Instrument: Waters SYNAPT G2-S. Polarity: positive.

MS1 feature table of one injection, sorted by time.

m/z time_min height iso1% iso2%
207.105 4.80 7.0e2 - -
133.066 4.86 2.0e3 - -
189.091 4.86 1.8e3 - -
131.951 4.86 9.3e2 - -
377.163 4.86 7.7e2 - -
393.226 4.86 5.0e2 - -
179.107 4.86 4.0e2 - -
309.105 4.86 3.9e2 - -
149.907 4.86 3.6e2 - -
152.063 4.86 3.2e2 - -
203.107 4.92 2.4e3 - -
553.195 4.92 2.4e3 - -
137.096 4.92 2.0e3 - -
385.147 4.92 1.8e3 - -
175.075 4.92 1.6e3 - -
179.034 4.92 1.3e3 - -
117.935 4.92 1.2e3 - -
277.101 4.92 9.8e2 - -
263.127 4.92 9.3e2 - -
301.140 4.92 9.2e2 - -
196.976 4.92 8.4e2 - -
214.987 4.92 6.9e2 - -
261.147 4.92 5.7e2 - -
102.955 4.92 4.0e2 - -
309.081 4.92 3.8e2 - -
151.076 5.00 2.7e3 - -
177.055 5.00 2.6e3 - -
153.019 5.00 2.5e3 - -
233.076 5.00 2.5e3 - -
112.956 5.00 1.8e3 - -
209.117 5.00 1.8e3 - -
125.097 5.00 1.2e3 - -
467.187 5.00 1.2e3 - -
251.124 5.00 1.1e3 - -
259.132 5.00 6.2e2 - -
134.061 5.00 5.0e2 - -
193.132 5.00 4.5e2 - -
270.910 5.00 4.4e2 - -
181.086 5.06 1.5e3 - -
184.886 5.06 5.6e2 - -
144.992 5.06 5.5e2 - -
243.102 5.06 5.5e2 - -
271.097 5.06 3.8e2 - -
191.070 5.06 3.6e2 - -
133.912 5.06 2.7e2 - -
189.057 5.06 2.6e2 - -
271.205 5.14 2.1e3 - -
208.944 5.14 2.0e3 - -
151.923 5.14 1.8e3 - -
235.169 5.14 1.8e3 - -
236.939 5.14 1.7e3 - -
250.900 5.14 1.3e3 - -
192.949 5.14 1.3e3 - -
209.928 5.14 1.2e3 - -
289.102 5.14 1.1e3 - -
159.957 5.14 9.6e2 - -
493.167 5.14 8.2e2 - -
286.921 5.14 7.6e2 - -
124.956 5.14 6.8e2 - -
193.917 5.14 6.6e2 - -
179.917 5.14 6.2e2 - -
435.198 5.14 5.9e2 - -
423.131 5.14 5.6e2 - -
135.045 5.14 5.5e2 - -
188.938 5.14 4.7e2 - -
207.066 5.14 4.5e2 - -
217.158 5.19 1.3e3 - -
149.023 5.19 7.3e2 - -
179.065 5.19 7.1e2 - -
173.096 5.19 4.3e2 - -
137.060 5.27 2.3e3 - -
218.928 5.27 1.8e3 - -
133.065 5.27 1.8e3 - -
110.976 5.27 7.7e2 - -
180.102 5.27 3.8e2 - -
131.050 5.27 3.6e2 - -
195.087 5.27 3.1e2 - -
195.066 5.33 2.5e3 - -
167.917 5.33 1.7e3 - -
141.959 5.33 1.5e3 - -
181.933 5.33 1.2e3 - -
309.937 5.33 1.1e3 - -
149.060 5.33 8.2e2 - -
135.993 5.33 6.8e2 - -
319.150 5.33 5.4e2 - -
220.112 5.33 4.8e2 - -
197.912 5.33 4.5e2 - -
187.127 5.33 4.0e2 - -
279.864 5.33 3.1e2 - -
245.894 5.39 1.9e3 - -
158.962 5.39 1.5e3 - -
239.059 5.39 1.2e3 - -
209.940 5.39 9.3e2 - -
245.077 5.39 7.9e2 - -
223.907 5.39 7.7e2 - -
303.074 5.39 7.5e2 - -
196.912 5.39 5.8e2 - -
203.072 5.39 4.7e2 - -
331.210 5.39 4.6e2 - -
269.908 5.39 4.4e2 - -
156.043 5.39 3.1e2 - -
163.076 5.47 2.3e3 - -
191.940 5.47 1.8e3 - -
114.972 5.47 1.3e3 - -
117.960 5.47 7.4e2 - -
307.153 5.47 4.4e2 - -
287.918 5.47 4.1e2 - -
126.972 5.53 2.3e3 - -
291.120 5.53 1.2e3 - -
433.111 5.53 1.1e3 - -
567.301 5.53 4.2e2 - -
481.203 5.61 2.8e3 19 -
393.152 5.61 1.6e3 - -
142.967 5.61 1.4e3 - -
299.125 5.61 1.3e3 - -
290.858 5.61 5.6e2 - -
486.233 5.74 2.1e3 - -
269.135 5.74 2.0e3 - -
407.133 5.74 8.9e2 - -
191.144 5.74 8.6e2 - -
363.103 5.80 2.0e3 - -
421.146 5.80 1.8e3 - -
298.201 5.86 1.8e3 - -
229.142 5.86 1.8e3 - -
473.198 5.86 1.6e3 - -
223.133 5.86 8.8e2 - -
261.145 5.86 8.8e2 - -
425.141 5.94 2.9e3 - -
437.140 5.94 2.6e3 - -
423.163 5.94 1.7e3 - -
203.107 6.00 3.0e3 - -
427.155 6.08 2.3e3 - -
377.194 6.08 1.8e3 - -
235.095 6.08 9.1e2 - -
247.094 6.14 3.0e3 - -
471.219 6.14 2.3e3 - -
161.096 6.14 2.2e3 - -
245.118 6.14 2.1e3 - -
383.202 6.14 1.4e3 - -
207.101 6.14 1.4e3 - -
236.168 6.14 1.4e3 - -
467.187 6.14 1.4e3 - -
207.137 6.14 8.4e2 - -
151.112 6.22 2.6e3 - -
429.172 6.22 2.5e3 - -
179.107 6.22 2.1e3 - -
235.169 6.22 1.8e3 - -
209.117 6.28 2.5e3 - -
527.245 6.28 2.3e3 - -
319.151 6.28 2.1e3 - -
379.173 6.28 1.2e3 - -
179.143 6.28 1.1e3 - -
107.050 6.28 1.0e3 - -
217.122 6.35 2.7e3 - -
239.164 6.35 2.2e3 - -
299.125 6.35 2.1e3 - -
241.122 6.35 2.0e3 - -
203.143 6.35 1.8e3 - -
325.199 6.35 1.4e3 - -
451.157 6.35 1.4e3 - -
436.201 6.35 1.1e3 - -
380.184 6.35 1.1e3 - -
179.069 6.35 1.1e3 - -
345.167 6.43 3.0e3 - -
415.192 6.43 2.9e3 - -
293.172 6.43 2.9e3 - -
232.997 6.43 2.9e3 - -
349.198 6.43 2.7e3 - -
261.185 6.43 2.3e3 - -
221.117 6.43 1.8e3 - -
121.065 6.43 1.8e3 - -
345.204 6.43 1.4e3 - -
481.203 6.49 3.1e3 - -
275.126 6.49 3.0e3 - -
201.164 6.49 2.8e3 - -
362.174 6.49 2.7e3 - -
317.173 6.49 2.6e3 - -
130.050 6.49 2.6e3 - -
135.081 6.49 2.5e3 - -
509.235 6.49 2.2e3 - -
171.117 6.49 1.7e3 - -
163.113 6.49 1.7e3 - -
351.178 6.49 1.7e3 - -
307.152 6.49 1.5e3 - -
177.164 6.49 1.4e3 - -
143.086 6.49 1.3e3 - -
169.101 6.49 1.2e3 - -
441.171 6.49 1.1e3 - -
249.147 6.57 3.0e3 - -
128.062 6.57 2.9e3 - -
175.075 6.57 2.5e3 - -
107.086 6.57 2.2e3 - -
129.070 6.57 2.0e3 - -
147.081 6.57 1.9e3 - -
265.141 6.57 1.8e3 - -
141.070 6.57 1.7e3 - -
275.163 6.57 1.5e3 - -
191.143 6.57 1.5e3 - -
215.143 6.57 1.4e3 - -
335.146 6.57 1.2e3 - -
